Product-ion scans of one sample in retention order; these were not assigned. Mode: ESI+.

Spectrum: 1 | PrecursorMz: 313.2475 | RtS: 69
109.139; 141
119.150; 84
159.069; 116
170.032; 207
171.120; 107
185.117; 113
197.041; 103
199.181; 96
213.111; 174
227.151; 595
228.164; 309
229.199; 153
231.079; 147
236.019; 114
239.100; 204
253.207; 285
256.866; 135
257.233; 153
267.194; 476
268.170; 408
271.071; 98
276.099; 107
277.203; 209
278.899; 86
294.084; 1000
295.135; 727
296.290; 268
297.052; 135

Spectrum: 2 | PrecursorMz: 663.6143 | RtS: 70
495.216; 116
496.381; 42
551.236; 528
552.206; 219
607.321; 1000
608.244; 295
609.226; 53
616.863; 78
619.093; 42

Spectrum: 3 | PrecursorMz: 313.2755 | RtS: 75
107.129; 81
135.070; 72
145.047; 156
169.990; 82
171.087; 120
183.886; 96
187.091; 75
197.134; 157
198.022; 72
211.076; 255
215.116; 109
217.048; 89
227.177; 316
228.107; 255
231.078; 194
235.234; 135
239.165; 99
253.259; 235
254.177; 205
257.149; 89
258.042; 83
265.891; 81
267.186; 1000
268.220; 276
277.186; 103
294.105; 796
295.129; 721
296.164; 230

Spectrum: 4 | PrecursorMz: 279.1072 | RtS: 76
106.147; 276
121.087; 529
132.147; 291
135.147; 240
145.039; 270
148.987; 447
173.115; 347
177.145; 1000
178.197; 274
198.178; 223
204.790; 258
205.150; 237
207.209; 336
214.928; 285
215.275; 291
216.928; 456
219.012; 950
221.085; 243
232.991; 264
241.052; 842
243.156; 717
255.835; 220
259.118; 255
260.017; 551
260.869; 666
261.179; 229
263.084; 269
276.741; 308

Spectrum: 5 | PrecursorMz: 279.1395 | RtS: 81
139.022; 484
149.058; 508
163.174; 574
172.022; 379
176.116; 167
179.147; 410
179.994; 298
193.084; 282
195.127; 220
202.209; 169
205.134; 1000
208.178; 167
218.979; 424
219.164; 279
220.000; 191
220.898; 281
223.260; 403
234.881; 624
235.061; 184
238.865; 177
239.060; 161
242.291; 475
243.191; 743
249.200; 240
249.991; 283
253.303; 159
260.151; 208
276.915; 397

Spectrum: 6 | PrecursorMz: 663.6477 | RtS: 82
334.138; 99
495.237; 162
496.251; 53
550.255; 76
551.259; 493
552.330; 208
553.201; 40
603.713; 48
607.308; 1000
608.291; 378
617.070; 40
618.025; 51
631.054; 47
646.132; 42
647.369; 62

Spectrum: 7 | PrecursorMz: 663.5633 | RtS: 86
280.081; 43
334.100; 41
335.092; 59
495.216; 238
551.232; 811
552.232; 268
553.212; 85
603.828; 55
604.459; 40
607.312; 1000
608.220; 456
608.500; 88
609.312; 67
617.010; 59
618.074; 64
627.905; 74
638.685; 79
644.019; 63

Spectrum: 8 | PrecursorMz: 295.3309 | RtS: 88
123.147; 240
128.978; 425
136.022; 265
165.147; 293
183.116; 247
211.122; 401
221.137; 207
222.084; 476
225.148; 293
231.103; 378
239.129; 1000
241.167; 392
250.303; 315
251.178; 279
251.865; 234
253.156; 664
254.017; 214
259.068; 208
265.085; 212
266.923; 399
267.225; 685
271.725; 249
273.929; 357
276.075; 607
277.151; 871
278.234; 332
279.226; 632
284.991; 259

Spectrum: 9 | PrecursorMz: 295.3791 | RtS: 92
113.147; 155
127.170; 224
163.178; 125
165.203; 201
169.115; 136
170.052; 172
173.135; 263
178.129; 136
182.178; 240
190.179; 204
197.053; 125
202.115; 151
207.178; 147
210.147; 297
211.105; 354
223.092; 391
223.278; 208
239.052; 432
241.138; 165
247.960; 151
253.210; 779
254.741; 442
259.070; 148
267.190; 1000
270.870; 209
276.020; 538
277.164; 859
278.147; 267

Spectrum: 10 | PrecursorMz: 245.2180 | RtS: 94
113.120; 103
120.114; 946
148.176; 46
149.116; 71
153.022; 123
157.895; 48
161.138; 133
174.083; 43
175.084; 58
175.987; 164
180.991; 42
182.178; 118
188.166; 54
190.147; 89
201.154; 150
203.841; 302
215.085; 78
216.159; 110
217.066; 1000
218.241; 90
222.773; 58
225.960; 53
227.081; 317
228.022; 61
236.834; 66

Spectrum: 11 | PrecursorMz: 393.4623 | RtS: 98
155.045; 104
211.069; 139
224.061; 114
225.114; 193
237.060; 165
239.189; 143
249.115; 92
251.142; 413
253.171; 239
266.211; 107
267.161; 381
268.104; 1000
269.141; 339
274.126; 98
296.741; 103
308.163; 200
322.159; 168
333.160; 102
334.211; 97
335.264; 122
348.185; 94
364.442; 179
371.283; 126
371.748; 125
373.116; 94
374.367; 100
376.262; 364
377.304; 327

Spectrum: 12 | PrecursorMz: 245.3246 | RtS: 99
119.933; 186
120.127; 286
120.963; 95
145.103; 111
157.866; 150
159.053; 57
162.085; 82
172.928; 109
175.927; 98
186.240; 115
199.053; 121
200.127; 94
201.146; 95
203.928; 215
216.186; 112
216.872; 275
217.142; 1000
222.741; 66
225.947; 202
227.222; 115
231.120; 41

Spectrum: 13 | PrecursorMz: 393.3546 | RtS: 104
171.049; 152
195.061; 65
211.105; 99
226.146; 62
251.151; 168
267.191; 147
268.167; 1000
269.100; 108
270.180; 84
319.932; 88
335.172; 210
347.876; 64
351.682; 72
357.061; 82
362.241; 66
370.804; 98
373.294; 198
374.179; 99
374.343; 60
374.938; 89
375.172; 77
376.187; 205
376.395; 66
376.805; 61
377.269; 141
378.235; 67
381.185; 70
391.762; 89

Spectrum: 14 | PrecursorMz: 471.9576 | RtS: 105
207.130; 346
233.940; 256
240.015; 197
309.088; 218
310.170; 995
336.123; 285
338.186; 348
339.231; 180
340.060; 236
371.022; 179
374.963; 322
392.031; 500
394.750; 271
410.207; 190
413.960; 197
428.141; 423
429.996; 255
430.322; 440
434.826; 215
442.860; 175
444.179; 537
444.487; 205
444.855; 270
445.205; 1000
445.828; 299
453.135; 442
454.835; 204
455.672; 430

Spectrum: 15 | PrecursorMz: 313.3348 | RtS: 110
109.122; 144
123.025; 116
125.118; 82
136.110; 130
171.197; 129
205.070; 170
208.106; 112
211.089; 214
216.022; 84
222.035; 128
223.044; 132
224.108; 251
224.960; 164
227.124; 410
228.199; 278
231.181; 224
234.001; 94
237.130; 187
253.047; 118
257.102; 120
267.188; 524
276.099; 246
277.078; 265
285.115; 90
290.772; 117
294.084; 1000
295.139; 586
296.011; 257

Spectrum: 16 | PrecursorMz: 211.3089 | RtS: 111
108.927; 208
155.897; 139
189.084; 554
191.817; 1000
192.077; 343
193.954; 43
197.926; 84

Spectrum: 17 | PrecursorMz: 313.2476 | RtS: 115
109.129; 60
161.120; 117
173.163; 98
178.197; 76
187.089; 117
189.135; 63
197.203; 72
198.033; 65
198.991; 67
208.013; 132
221.183; 71
224.047; 62
225.090; 71
227.129; 214
228.144; 129
229.079; 103
231.131; 68
238.126; 139
252.016; 84
253.153; 162
258.165; 63
267.156; 614
276.111; 162
277.129; 156
294.048; 1000
295.084; 475
295.877; 119
297.210; 75

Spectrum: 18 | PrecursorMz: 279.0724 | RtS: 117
111.053; 175
125.022; 268
146.992; 251
163.077; 183
167.053; 256
169.116; 171
182.071; 193
185.040; 217
205.075; 217
206.047; 464
208.115; 325
219.054; 1000
219.995; 247
220.815; 353
222.116; 295
227.055; 401
233.209; 296
238.897; 203
243.036; 244
244.096; 177
245.113; 894
251.178; 256
259.180; 333
260.081; 222
261.145; 409
262.189; 236
263.053; 274
263.930; 236

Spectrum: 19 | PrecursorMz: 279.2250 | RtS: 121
121.133; 401
135.131; 324
140.142; 269
152.908; 402
161.990; 332
167.105; 402
180.110; 688
183.209; 302
187.084; 258
219.045; 1000
219.952; 278
232.899; 330
233.138; 511
234.933; 562
236.121; 475
243.119; 709
245.124; 285
255.053; 273
259.786; 370
259.998; 302
260.216; 313
260.865; 630
261.166; 564
261.901; 382
262.205; 602
263.102; 372
263.961; 306
276.879; 502

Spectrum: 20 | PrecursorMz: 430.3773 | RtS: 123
211.085; 212
248.243; 210
262.116; 292
271.240; 260
298.028; 201
310.113; 1000
311.080; 441
313.229; 353
338.075; 681
348.272; 340
366.430; 221
383.018; 442
384.093; 767
385.035; 290
386.145; 214
388.975; 286
395.318; 260
402.065; 483
402.428; 351
403.487; 644
404.155; 243
407.435; 288
407.816; 271
410.933; 404
412.038; 240
412.921; 365
413.928; 234
424.275; 344

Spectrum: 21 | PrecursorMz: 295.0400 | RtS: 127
107.084; 294
160.004; 194
170.012; 532
177.193; 253
194.991; 298
201.225; 369
205.188; 254
211.093; 426
221.109; 366
223.085; 166
224.116; 234
225.087; 559
234.972; 253
250.129; 205
253.074; 532
253.746; 215
257.068; 268
262.983; 279
265.921; 218
267.056; 202
271.741; 204
275.089; 282
275.269; 185
276.025; 1000
277.100; 637
278.223; 205
279.147; 177
292.241; 202

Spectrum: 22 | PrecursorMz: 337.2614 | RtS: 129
143.099; 262
179.991; 152
189.011; 485
192.016; 180
198.959; 175
203.053; 242
205.097; 792
206.895; 192
211.896; 148
212.211; 248
222.053; 1000
223.003; 173
224.961; 192
249.126; 166
252.898; 169
253.865; 151
261.904; 694
267.079; 592
267.867; 249
277.016; 159
294.976; 145
295.242; 165
303.163; 235
305.035; 306
312.709; 180
319.087; 820
320.014; 265
321.322; 150

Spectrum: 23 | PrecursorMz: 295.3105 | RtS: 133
145.866; 231
170.173; 161
170.897; 165
185.115; 192
189.115; 212
209.084; 150
210.116; 207
213.147; 160
216.960; 155
223.129; 403
224.152; 218
225.154; 153
230.865; 172
239.158; 573
243.147; 198
249.102; 350
250.072; 271
251.158; 215
252.053; 399
253.312; 256
253.779; 195
267.222; 279
270.760; 612
275.806; 195
277.115; 1000
277.961; 161
279.227; 174
293.365; 146

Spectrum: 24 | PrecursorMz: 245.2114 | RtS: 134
103.103; 88
118.986; 78
120.049; 391
121.044; 100
133.053; 83
138.959; 55
156.052; 64
160.051; 165
172.992; 163
173.897; 92
182.055; 227
188.146; 57
198.189; 54
199.113; 140
201.138; 64
202.085; 73
203.940; 204
204.839; 63
209.202; 114
215.928; 159
217.122; 1000
221.931; 123
222.159; 71
226.115; 56
226.896; 50
227.121; 62
228.078; 59

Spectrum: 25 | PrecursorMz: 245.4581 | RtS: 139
109.146; 164
116.084; 108
120.150; 402
121.053; 311
133.053; 243
145.049; 47
154.147; 142
157.998; 240
174.018; 51
185.230; 78
187.928; 115
189.052; 77
196.053; 140
198.241; 154
199.147; 129
201.036; 237
203.874; 311
209.135; 565
211.116; 246
217.050; 786
221.836; 362
226.100; 694
227.001; 1000
227.211; 170
227.999; 377

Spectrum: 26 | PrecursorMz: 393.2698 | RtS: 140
155.115; 165
173.142; 119
199.105; 176
234.943; 147
251.167; 432
266.134; 141
267.083; 310
268.120; 1000
269.114; 314
270.144; 197
280.204; 142
291.763; 158
293.053; 157
309.149; 120
320.081; 137
323.288; 145
324.267; 159
329.089; 141
333.993; 121
335.226; 333
349.947; 116
356.002; 182
360.712; 144
364.170; 120
364.896; 215
369.860; 215
375.238; 146
376.230; 581

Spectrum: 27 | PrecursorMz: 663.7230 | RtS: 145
335.106; 142
355.992; 50
421.022; 56
448.488; 55
465.053; 55
491.069; 65
495.259; 219
496.295; 56
523.272; 55
551.267; 661
552.311; 310
553.367; 110
562.194; 67
569.398; 50
584.975; 87
600.683; 64
601.879; 74
607.288; 1000
608.286; 461
617.992; 93
638.584; 58
640.302; 60
643.196; 105
645.929; 80
646.938; 50
647.266; 159
654.990; 49
658.712; 53

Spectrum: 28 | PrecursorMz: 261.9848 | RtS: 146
136.114; 107
157.902; 574
159.085; 82
175.117; 80
175.917; 570
177.091; 346
185.991; 107
187.772; 306
189.926; 437
194.048; 194
195.058; 96
203.155; 130
203.974; 208
215.263; 130
216.045; 166
217.891; 1000
221.022; 108
221.923; 185
230.874; 85
234.034; 627
234.918; 671
236.881; 79
239.743; 177
242.746; 221
243.053; 305
245.125; 389
252.023; 97
259.803; 79

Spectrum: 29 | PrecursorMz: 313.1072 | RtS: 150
151.163; 202
197.122; 210
205.071; 218
209.135; 230
215.084; 209
218.964; 152
221.969; 219
224.063; 133
225.139; 151
227.206; 651
228.184; 397
237.115; 327
243.058; 293
246.084; 192
246.963; 132
251.116; 219
253.015; 183
257.018; 146
265.042; 381
267.204; 752
268.201; 158
277.144; 366
280.223; 505
283.991; 138
294.117; 1000
295.167; 760
295.963; 152
296.338; 142

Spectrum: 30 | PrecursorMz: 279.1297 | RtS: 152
107.053; 435
133.118; 386
156.991; 374
165.065; 931
175.132; 1000
176.951; 357
191.897; 534
216.931; 576
219.021; 392
219.963; 507
221.918; 483
230.991; 373
233.193; 653
233.870; 598
234.983; 511
243.040; 799
247.208; 246
248.084; 414
249.209; 333
251.117; 455
251.959; 445
257.835; 348
258.952; 625
259.875; 821
261.125; 1000
261.935; 364
263.137; 786
276.741; 265

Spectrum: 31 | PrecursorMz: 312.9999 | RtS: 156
172.116; 239
189.090; 280
198.053; 172
217.074; 267
219.099; 322
220.153; 230
225.052; 257
227.073; 296
228.109; 160
238.056; 483
239.038; 230
243.063; 269
251.171; 200
252.100; 548
253.246; 172
262.991; 240
265.046; 393
267.254; 1000
280.059; 588
281.049; 308
293.040; 166
293.742; 219
294.083; 449
294.209; 162
295.123; 878
295.231; 167
296.142; 268
311.303; 170

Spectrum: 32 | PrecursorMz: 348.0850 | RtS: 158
205.169; 47
237.048; 78
251.024; 42
265.087; 144
280.044; 101
294.076; 61
299.051; 79
301.069; 1000
301.715; 42
302.043; 111
312.088; 109

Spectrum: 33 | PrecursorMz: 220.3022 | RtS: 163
131.115; 122
148.989; 40
159.895; 49
161.096; 796
163.178; 67
171.084; 193
172.959; 89
175.928; 103
177.961; 477
189.777; 109
191.772; 110
202.051; 1000
203.053; 234
203.937; 97

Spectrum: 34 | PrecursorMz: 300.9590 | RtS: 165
133.112; 393
170.053; 386
184.967; 748
185.143; 494
186.932; 577
187.091; 333
197.073; 214
205.037; 752
209.898; 245
221.102; 277
232.935; 376
237.039; 480
239.123; 240
250.984; 224
251.214; 226
255.147; 249
255.922; 327
263.196; 237
270.897; 351
278.745; 427
280.981; 1000
281.890; 748
282.169; 298
283.102; 958
283.903; 261
287.041; 472
298.880; 346
299.305; 218

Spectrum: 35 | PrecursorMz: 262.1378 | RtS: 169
118.866; 105
130.003; 84
136.067; 221
138.115; 80
151.131; 134
152.959; 75
157.970; 773
159.053; 189
169.948; 127
175.923; 342
177.170; 170
177.991; 133
180.178; 79
187.918; 80
189.773; 114
193.935; 97
203.966; 758
216.112; 105
217.949; 1000
221.758; 209
221.993; 111
233.266; 107
234.040; 489
234.966; 923
244.056; 82
245.163; 118
247.847; 131
255.834; 108

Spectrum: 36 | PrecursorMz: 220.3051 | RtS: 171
105.085; 129
161.124; 1000
170.865; 213
175.022; 284
176.052; 247
177.022; 138
190.926; 105
202.209; 474
203.074; 933
203.928; 354

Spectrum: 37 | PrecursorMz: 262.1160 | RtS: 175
101.990; 93
129.902; 69
136.061; 70
141.053; 76
157.970; 321
160.991; 72
163.184; 70
172.871; 92
175.984; 340
176.991; 172
185.897; 98
189.093; 85
189.989; 316
193.854; 87
203.945; 550
207.065; 84
211.084; 82
217.923; 539
218.898; 83
221.916; 397
222.819; 86
233.046; 105
233.932; 1000
234.966; 852
243.075; 221
244.010; 83
245.309; 148
253.240; 77

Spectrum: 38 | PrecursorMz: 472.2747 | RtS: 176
233.975; 636
245.176; 161
280.013; 188
281.946; 424
308.097; 206
310.136; 1000
310.956; 233
338.135; 186
338.988; 253
344.939; 162
379.272; 136
408.146; 146
410.060; 362
417.212; 148
426.143; 218
428.185; 191
429.922; 150
430.397; 266
434.890; 160
444.238; 657
445.171; 573
445.535; 343
448.997; 199
450.319; 167
451.230; 145
452.898; 240
454.433; 267
455.954; 169

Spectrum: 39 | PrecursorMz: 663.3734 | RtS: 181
334.155; 54
405.961; 47
495.260; 147
549.273; 46
551.232; 480
552.233; 252
575.812; 48
582.010; 52
582.589; 53
587.205; 61
588.997; 69
591.866; 46
596.834; 65
604.709; 46
607.316; 1000
608.300; 448
615.748; 72
616.273; 61
617.953; 51
619.058; 49
622.180; 73
623.522; 45
627.801; 70
637.552; 46
645.753; 75
646.030; 84
650.619; 58
661.803; 49

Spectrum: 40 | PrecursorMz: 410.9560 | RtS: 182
190.051; 57
268.102; 41
283.172; 189
312.200; 68
336.131; 43
352.074; 44
382.006; 1000
383.002; 433
384.030; 132
385.059; 100
391.090; 50

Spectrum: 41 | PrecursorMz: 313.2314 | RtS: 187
149.156; 146
161.106; 380
163.178; 202
165.152; 141
177.140; 252
213.001; 153
216.147; 142
224.126; 378
226.075; 188
227.161; 419
231.137; 246
234.051; 412
237.197; 310
239.017; 212
245.209; 152
253.173; 342
257.090; 273
258.073; 227
261.992; 240
267.186; 818
268.206; 530
280.086; 503
285.866; 201
294.059; 1000
294.223; 185
295.090; 353
295.809; 278
297.253; 151

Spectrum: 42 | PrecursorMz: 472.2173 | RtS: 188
195.906; 126
234.006; 454
253.772; 153
254.063; 144
281.988; 284
310.098; 1000
311.185; 308
338.077; 103
357.770; 180
376.991; 156
395.336; 162
409.969; 98
410.678; 173
412.842; 133
421.303; 108
426.165; 199
428.179; 160
430.396; 109
443.081; 243
443.889; 97
444.204; 803
444.885; 134
445.266; 479
446.102; 104
450.257; 206
450.760; 137
454.970; 263
462.352; 169

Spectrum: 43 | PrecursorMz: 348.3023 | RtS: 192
165.110; 49
205.056; 178
219.085; 86
237.106; 145
265.022; 226
283.000; 71
298.076; 155
299.108; 51
301.043; 1000
302.061; 116
312.066; 90
330.125; 76

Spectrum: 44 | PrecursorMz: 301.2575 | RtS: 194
100.095; 180
125.000; 118
133.131; 84
151.147; 105
162.084; 105
162.959; 101
176.899; 90
184.974; 658
186.030; 121
188.049; 245
197.059; 167
205.080; 502
212.272; 90
222.967; 206
223.145; 142
233.010; 82
237.134; 622
240.173; 98
241.773; 99
251.050; 407
255.058; 130
264.965; 244
272.178; 97
278.873; 96
282.007; 266
283.019; 1000
284.032; 429
289.179; 86

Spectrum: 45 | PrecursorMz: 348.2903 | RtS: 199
206.016; 40
237.003; 105
262.071; 134
263.096; 47
265.040; 398
266.135; 79
280.049; 73
281.971; 48
283.106; 56
294.138; 230
298.062; 166
299.972; 61
301.058; 1000
302.121; 94
312.065; 59
320.115; 54
330.084; 204

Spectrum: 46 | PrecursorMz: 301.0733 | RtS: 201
137.147; 49
157.049; 210
181.072; 50
185.088; 193
185.984; 137
196.116; 80
197.138; 92
199.115; 49
208.121; 192
214.919; 76
217.172; 91
222.099; 62
224.178; 60
233.007; 61
237.036; 196
240.062; 150
241.053; 81
251.076; 255
254.168; 119
255.084; 68
257.076; 55
265.064; 197
272.124; 87
278.754; 70
281.055; 60
282.064; 165
283.100; 1000
283.989; 378

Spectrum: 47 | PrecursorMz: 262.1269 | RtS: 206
129.977; 55
137.143; 76
143.852; 85
157.928; 784
175.952; 347
177.146; 66
187.989; 94
189.960; 348
194.005; 83
194.794; 67
198.053; 58
203.905; 752
204.885; 51
207.005; 53
217.934; 648
218.867; 113
221.916; 231
222.848; 80
223.100; 73
224.925; 74
232.149; 53
233.987; 1000
234.972; 444
235.826; 132
241.737; 61
243.010; 60
245.201; 114
254.192; 56

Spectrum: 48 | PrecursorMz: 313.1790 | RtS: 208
183.087; 50
198.177; 55
206.013; 88
211.096; 53
213.084; 68
221.001; 67
227.152; 115
228.225; 93
253.288; 52
256.069; 48
257.057; 68
264.094; 84
267.215; 192
271.053; 48
277.170; 112
294.063; 108
295.171; 1000
296.137; 186
297.055; 43

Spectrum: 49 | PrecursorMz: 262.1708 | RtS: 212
129.948; 102
141.925; 59
157.962; 1000
158.835; 74
169.959; 41
175.928; 389
179.178; 73
187.930; 80
189.961; 64
191.863; 45
193.888; 102
203.254; 98
203.905; 756
217.953; 773
218.917; 58
221.878; 180
231.837; 45
232.048; 92
232.969; 63
233.946; 828
235.011; 416
235.905; 61
243.012; 147
244.989; 149
245.977; 84

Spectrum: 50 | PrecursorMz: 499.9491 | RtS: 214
233.930; 307
252.110; 133
261.999; 162
279.015; 130
312.124; 163
336.100; 1000
337.122; 369
338.143; 438
338.298; 180
339.143; 229
340.158; 556
353.045; 128
354.836; 154
387.101; 130
421.489; 183
435.984; 152
438.947; 201
468.898; 208
470.235; 455
471.141; 380
471.346; 176
472.225; 608
472.988; 281
473.289; 599
477.961; 154
481.121; 223
482.516; 147
484.532; 211

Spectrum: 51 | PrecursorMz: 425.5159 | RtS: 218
138.062; 115
170.064; 133
237.967; 70
256.104; 116
265.189; 44
389.179; 95
407.158; 1000
408.159; 316
409.187; 55

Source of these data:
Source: Fungi
Acquired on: amaZon X
Preparation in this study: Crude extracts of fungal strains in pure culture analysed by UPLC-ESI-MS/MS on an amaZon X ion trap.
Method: UPLC-ESI-MS/MS, amaZon X
Setting: root endosphere isolate
Material: crude extract of pure fungal culture
Title: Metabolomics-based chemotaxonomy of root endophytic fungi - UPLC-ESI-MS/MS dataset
